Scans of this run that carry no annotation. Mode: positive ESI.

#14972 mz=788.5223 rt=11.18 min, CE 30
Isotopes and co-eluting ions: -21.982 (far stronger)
105.0879=18 120.9663=51 164.0085=95 184.0740=81 478.5337=19 625.5170=37 647.4977=100 745.4782=39

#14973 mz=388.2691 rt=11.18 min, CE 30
692.4259=78 1049.8041=100

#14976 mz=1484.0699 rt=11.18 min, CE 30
159.7569=9 184.0733=100 696.7138=10

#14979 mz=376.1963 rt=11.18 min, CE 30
82.9863=94 83.0559=100 135.9403=79 181.2342=92 220.2565=98

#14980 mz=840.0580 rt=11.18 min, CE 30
184.0736=100 200.1659=53 263.9359=53 381.1213=48 524.3179=59

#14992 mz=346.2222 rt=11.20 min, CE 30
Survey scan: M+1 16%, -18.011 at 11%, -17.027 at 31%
51.0294=91 56.2245=98 111.3950=99 313.5632=100

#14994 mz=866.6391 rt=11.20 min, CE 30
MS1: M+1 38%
95.2061=10 178.7326=9 184.0731=100 246.9660=13 712.5707=11

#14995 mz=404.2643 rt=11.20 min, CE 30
52.5033=84 54.4831=100 60.8714=81 75.0400=88 98.4819=81 118.1490=79 204.1441=85

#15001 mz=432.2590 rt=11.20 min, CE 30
88.1119=100 112.8482=50 216.7659=43 245.9328=44

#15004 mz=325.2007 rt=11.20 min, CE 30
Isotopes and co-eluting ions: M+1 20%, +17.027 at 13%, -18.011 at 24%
136.5968=96 161.6051=100

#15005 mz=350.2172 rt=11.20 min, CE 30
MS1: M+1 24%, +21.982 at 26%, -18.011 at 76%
116.0360=92 225.1870=88 262.7534=91 338.8186=100

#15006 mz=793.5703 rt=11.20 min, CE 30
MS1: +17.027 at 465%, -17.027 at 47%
102.0549=23 146.9818=28 161.0025=16 184.0736=100 577.5200=52 610.4880=43

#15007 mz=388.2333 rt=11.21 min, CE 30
54.8318=37 72.3712=34 85.9471=33 86.7719=32 88.1119=100 153.2256=39 325.6184=39

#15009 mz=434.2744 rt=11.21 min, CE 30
117.9597=96 123.0785=100 273.9156=89 306.9374=97 365.8736=98

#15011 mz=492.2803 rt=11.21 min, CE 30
102.1274=100 178.1998=85 336.2135=78 433.1555=77 482.0469=87

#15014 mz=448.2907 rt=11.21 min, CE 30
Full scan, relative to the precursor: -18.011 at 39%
76.2001=75 88.1124=100 116.2678=67 142.2435=75 186.8718=69 216.3456=72 235.8769=79

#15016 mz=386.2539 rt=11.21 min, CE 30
63.1342=66 88.1120=100 136.6010=55

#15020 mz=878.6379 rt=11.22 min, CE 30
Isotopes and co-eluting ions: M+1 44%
125.0011=3 184.0731=100 460.0335=2 621.4377=2 820.5858=7

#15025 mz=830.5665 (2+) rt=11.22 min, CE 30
184.0739=43 329.1934=10 527.2881=12 635.5013=16 647.3740=16 647.5015=100 771.5013=31 830.5668=29

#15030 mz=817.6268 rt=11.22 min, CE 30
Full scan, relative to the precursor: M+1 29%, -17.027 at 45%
86.0962=25 120.1010=3 146.9815=83 184.0731=91 185.0768=14 285.0413=4 613.5158=18 625.2063=3 635.5004=100 750.7690=3 759.4877=45

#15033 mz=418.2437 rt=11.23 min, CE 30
55.7676=74 76.7270=80 79.1871=68 82.7064=73 96.4966=76 99.0440=100 133.4780=72 171.4474=78 187.2583=72

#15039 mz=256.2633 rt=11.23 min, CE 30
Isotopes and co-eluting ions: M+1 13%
57.1880=16 67.4158=15 82.4005=16 102.3175=15 108.1121=14 109.6056=16 123.6078=15 156.1019=15 256.2629=100

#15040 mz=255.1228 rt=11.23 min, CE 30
58.5640=83 172.8441=100 195.1368=90

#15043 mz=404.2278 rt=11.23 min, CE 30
52.6740=78 75.3389=92 89.2608=81 119.9875=100 121.6053=83 160.9332=87

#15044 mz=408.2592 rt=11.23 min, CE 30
61.8927=94 72.9324=83 97.0650=99 141.8773=100 354.2940=78

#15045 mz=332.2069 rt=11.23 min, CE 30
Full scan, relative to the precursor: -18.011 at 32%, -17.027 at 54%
56.8963=77 76.8739=77 115.9002=97 129.0754=100 186.9907=86

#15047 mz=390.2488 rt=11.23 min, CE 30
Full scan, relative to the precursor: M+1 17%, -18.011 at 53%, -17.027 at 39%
84.6785=14 88.1120=19 140.2669=12 149.0231=100

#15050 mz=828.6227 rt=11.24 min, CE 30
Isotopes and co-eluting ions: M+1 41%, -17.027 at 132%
184.0730=100 218.1720=12 250.4801=14 252.4857=14

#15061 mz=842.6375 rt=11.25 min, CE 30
135.9846=3 146.9815=29 184.0730=100 325.2130=2 336.9193=2 353.3055=5 637.5172=4 659.4996=67 660.5046=6 783.4915=24 784.5893=5

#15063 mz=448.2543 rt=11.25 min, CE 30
53.4105=61 61.8709=63 88.1120=100 95.2674=65 113.0419=58 123.1181=61 152.5671=60 155.5782=65 201.5051=67

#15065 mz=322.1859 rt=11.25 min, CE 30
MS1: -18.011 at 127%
54.4729=92 62.0207=100 66.1731=88

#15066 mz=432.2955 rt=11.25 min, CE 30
65.0602=95 88.1113=82 104.9237=100 278.8754=82

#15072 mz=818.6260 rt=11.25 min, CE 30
86.0961=20 93.0698=3 95.0857=2 146.9816=92 184.0730=17 185.0771=2 453.2377=2 491.2511=3 603.5402=4 613.5174=23 635.5009=100 636.5038=13 759.4929=39 760.5021=4

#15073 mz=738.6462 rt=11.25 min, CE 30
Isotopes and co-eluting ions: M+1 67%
117.9751=9 153.8872=9 184.0733=100 556.5104=12

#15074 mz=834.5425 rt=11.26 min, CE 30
124.9995=2 162.9556=1 184.0731=100

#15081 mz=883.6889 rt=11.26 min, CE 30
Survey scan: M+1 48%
173.2810=84 191.4750=80 194.5043=100 450.8232=89

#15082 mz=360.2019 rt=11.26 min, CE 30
54.0754=84 70.1109=87 151.1922=99 336.0813=100

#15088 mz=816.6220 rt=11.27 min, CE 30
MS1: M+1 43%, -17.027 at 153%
86.0967=3 128.8898=2 184.0730=100 358.1985=3 751.2363=2 758.5729=11

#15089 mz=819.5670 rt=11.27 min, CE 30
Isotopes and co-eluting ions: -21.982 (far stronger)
86.0963=7 124.9998=2 146.9815=13 184.0731=100 603.5338=4 613.5103=1 614.5221=3 635.5023=4 636.5034=11 760.4988=4 819.5673=3

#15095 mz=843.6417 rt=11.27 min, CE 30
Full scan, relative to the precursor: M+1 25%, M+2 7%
125.9616=3 146.9823=11 184.0732=100 185.0772=10 281.3228=2 547.5659=3 660.5093=20 784.4973=4 785.5855=7

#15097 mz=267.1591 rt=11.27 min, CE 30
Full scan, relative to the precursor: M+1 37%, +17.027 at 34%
105.6076=100

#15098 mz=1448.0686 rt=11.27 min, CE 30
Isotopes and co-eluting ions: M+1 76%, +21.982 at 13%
184.0731=100 335.9492=3 636.8847=4 758.5718=8 1280.7748=3

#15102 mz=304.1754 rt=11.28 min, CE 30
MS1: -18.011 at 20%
57.3226=100 68.8298=96 74.9777=98 185.4908=90

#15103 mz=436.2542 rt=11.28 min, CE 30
88.6091=89 96.0987=84 232.2907=100

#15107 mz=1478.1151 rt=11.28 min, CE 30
184.0730=100 185.0762=2 227.7981=1 720.5561=5 758.5680=7

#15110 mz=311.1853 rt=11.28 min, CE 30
68.5250=100 69.0696=95 149.1332=99 233.2688=92

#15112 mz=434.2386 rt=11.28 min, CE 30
113.9402=97 150.8083=100 179.9959=94

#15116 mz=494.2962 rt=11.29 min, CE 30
60.4132=94 88.5950=100 123.0620=85

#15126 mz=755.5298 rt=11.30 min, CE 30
95.0857=17 96.0897=13 184.0733=25 327.2904=33 328.2952=31 329.2990=33 536.9895=15 587.4938=17 613.5148=32 614.5143=100

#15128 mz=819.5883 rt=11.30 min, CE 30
86.0962=7 124.9995=2 146.9815=6 184.0731=100 603.5342=2 614.5206=2 635.5028=2 636.5057=6 760.5013=2

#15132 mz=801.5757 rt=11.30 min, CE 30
157.0818=13 175.7922=10 184.0730=100 186.0772=20 210.7747=10 417.2555=11 730.1927=15

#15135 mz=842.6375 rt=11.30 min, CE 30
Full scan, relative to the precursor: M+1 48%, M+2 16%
146.9810=9 184.0731=100 185.0768=21 661.5092=18 786.5889=12

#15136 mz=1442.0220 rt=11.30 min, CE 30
175.1918=6 184.0733=11 327.2886=26 492.2801=6 505.2769=6 549.4879=100 550.4906=10 611.5020=84 611.6161=9 760.1406=6 1423.9095=8

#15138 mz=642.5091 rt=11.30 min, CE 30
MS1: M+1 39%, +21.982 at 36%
86.0497=80 90.9246=88 511.0752=100 516.1472=91

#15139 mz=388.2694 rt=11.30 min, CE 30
62.6005=58 81.7497=58 88.1119=100 101.2490=65

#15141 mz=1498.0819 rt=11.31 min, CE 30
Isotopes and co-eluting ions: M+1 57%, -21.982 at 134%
184.0525=5 184.0732=100 185.0772=7 244.9171=2 306.0978=2 426.7046=2 746.5735=9 747.5739=4 1074.2631=3

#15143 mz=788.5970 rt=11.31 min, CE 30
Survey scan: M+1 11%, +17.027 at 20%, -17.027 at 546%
86.0966=6 124.9997=3 184.0731=100 185.0765=43 186.0775=39 187.0808=8 609.1213=2

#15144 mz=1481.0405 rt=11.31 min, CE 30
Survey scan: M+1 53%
157.9473=14 184.0729=97 185.0774=25 306.7479=11 327.2893=38 587.5012=100 588.5059=76 611.5019=64 612.5092=76

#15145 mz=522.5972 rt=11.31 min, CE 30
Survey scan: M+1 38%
60.8167=23 195.9896=29 225.0013=22 338.6489=25 522.5983=100

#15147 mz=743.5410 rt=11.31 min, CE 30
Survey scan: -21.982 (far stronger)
146.9816=78 165.0757=40 170.0569=54 184.0722=86 414.2271=34 538.4930=44 575.5063=100

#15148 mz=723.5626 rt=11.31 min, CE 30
122.9444=7 184.0730=100 185.0769=34 186.0787=28 449.7689=8 508.3717=7 614.9647=9

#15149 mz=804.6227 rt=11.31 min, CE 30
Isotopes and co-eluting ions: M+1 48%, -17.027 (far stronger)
89.3610=7 184.0732=100 258.6111=6 746.8785=7

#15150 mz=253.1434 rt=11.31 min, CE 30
107.4996=83 118.7774=95 226.7218=100

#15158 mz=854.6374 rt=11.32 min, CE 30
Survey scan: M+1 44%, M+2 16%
111.0886=5 184.0729=100 232.7543=5 378.2372=5 427.0978=5 796.5888=10

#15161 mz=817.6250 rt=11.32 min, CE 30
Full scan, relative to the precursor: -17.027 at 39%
86.0963=17 146.9821=49 184.0730=100 613.5217=16 635.4990=56 759.4910=14

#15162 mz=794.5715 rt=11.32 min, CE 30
97.9775=8 146.9812=8 170.0585=14 184.0732=100 260.9399=9 339.2919=10 625.5249=21

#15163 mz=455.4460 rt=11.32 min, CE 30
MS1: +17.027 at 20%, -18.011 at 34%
58.9545=91 62.7780=82 69.3427=79 221.8713=96 254.3524=100 257.4269=87 330.4574=82

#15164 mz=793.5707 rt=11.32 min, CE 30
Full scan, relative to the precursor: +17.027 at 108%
152.0414=18 184.0737=100 415.7702=19 481.0979=21 577.5264=21

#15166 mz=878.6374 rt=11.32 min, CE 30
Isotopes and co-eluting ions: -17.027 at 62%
184.0729=100 296.3102=21 355.9493=19

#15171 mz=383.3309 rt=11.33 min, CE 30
103.4158=26 342.3352=24 366.9863=24 383.3305=100

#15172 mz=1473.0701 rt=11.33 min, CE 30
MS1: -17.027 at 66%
150.6996=2 184.0731=100 223.9711=2 233.5424=3 784.5869=8

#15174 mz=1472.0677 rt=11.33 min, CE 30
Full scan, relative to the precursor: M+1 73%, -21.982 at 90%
157.8625=10 184.0736=100 312.6792=11 315.0050=11 324.9919=11 340.9318=10 1075.0256=10

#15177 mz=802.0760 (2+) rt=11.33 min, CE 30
184.0734=100 193.3772=14 580.1944=18 603.5368=34 1033.0957=16

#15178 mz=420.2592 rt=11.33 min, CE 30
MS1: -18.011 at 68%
75.9209=100 97.0638=89 98.5947=81 116.6344=82 119.1680=99 191.4019=82 204.2868=88 257.8256=92 267.5548=100

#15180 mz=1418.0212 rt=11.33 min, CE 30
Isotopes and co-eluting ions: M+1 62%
549.4904=64 587.5056=100 840.9934=12

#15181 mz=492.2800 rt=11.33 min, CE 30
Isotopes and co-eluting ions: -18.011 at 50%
60.0524=87 83.0172=76 179.9312=100 337.9521=89 389.6860=72

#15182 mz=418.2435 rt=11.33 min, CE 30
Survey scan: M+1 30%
57.8525=82 62.3705=81 90.5704=76 103.9969=100 131.2496=83

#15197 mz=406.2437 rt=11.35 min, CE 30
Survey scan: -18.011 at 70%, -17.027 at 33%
53.3097=89 83.6057=87 263.1537=100

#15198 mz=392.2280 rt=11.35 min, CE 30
71.0856=20 132.9194=13 149.0233=100 150.0269=32 172.7902=14 239.1046=14

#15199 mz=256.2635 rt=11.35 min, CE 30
54.1971=19 201.2935=20 217.4264=20 220.1836=19 256.2622=100

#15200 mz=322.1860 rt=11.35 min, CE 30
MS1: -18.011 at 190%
65.0649=83 66.9282=83 95.9717=84 132.0942=91 136.9164=92 155.1734=90 180.9645=86 209.8383=87 218.2768=83 246.9495=85 258.2384=100 289.1356=91 305.1346=92 313.8913=91

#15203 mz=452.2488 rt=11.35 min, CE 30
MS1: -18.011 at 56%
90.7874=86 102.6000=86 165.6925=89 188.4304=92 194.3815=100

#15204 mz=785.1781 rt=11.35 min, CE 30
86.0962=3 124.9995=2 184.0733=100 185.0764=5

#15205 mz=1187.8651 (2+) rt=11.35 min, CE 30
184.0733=100 288.3665=8 502.3324=14 601.5155=9 623.5000=17 624.5018=10 747.4969=16 784.5839=8 785.6019=10 806.5657=26 807.5580=11 1569.1560=8

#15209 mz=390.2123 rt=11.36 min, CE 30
98.5071=20 101.4042=19 149.0231=100 239.7326=17

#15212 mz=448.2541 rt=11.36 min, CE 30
79.0528=90 121.0766=98 198.8098=85 372.9225=90 408.0734=100

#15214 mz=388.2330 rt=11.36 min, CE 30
55.8991=90 58.5435=100 73.4725=86 134.7525=83 170.0471=79

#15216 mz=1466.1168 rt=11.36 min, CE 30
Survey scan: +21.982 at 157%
184.0733=100 185.0774=8

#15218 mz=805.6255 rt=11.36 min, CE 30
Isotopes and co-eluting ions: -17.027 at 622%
86.0962=22 95.0852=5 121.1008=4 123.8410=3 139.8390=3 146.9816=100 184.0731=36 185.0762=5 252.0688=3 601.5209=23 623.5003=93 719.6257=3 747.4888=35

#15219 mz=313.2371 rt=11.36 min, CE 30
57.8773=90 60.0652=100 87.2560=91 131.2119=84 210.9364=93

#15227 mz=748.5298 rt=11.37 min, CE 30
86.0963=4 124.9995=2 184.0732=100 185.0765=22 186.0776=8

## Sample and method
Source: Caenorhabditis elegans
Acquired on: Thermo Orbitrap ID-X Tribrid
Sample: material: whole worms (day 1 adults); medium: NGM plates with OP50, 51 mM NaCl; genotype: wild type; method: positive mode lipidomics, C18; time: day 1 adult; sample source: C.Elegans tissue
Data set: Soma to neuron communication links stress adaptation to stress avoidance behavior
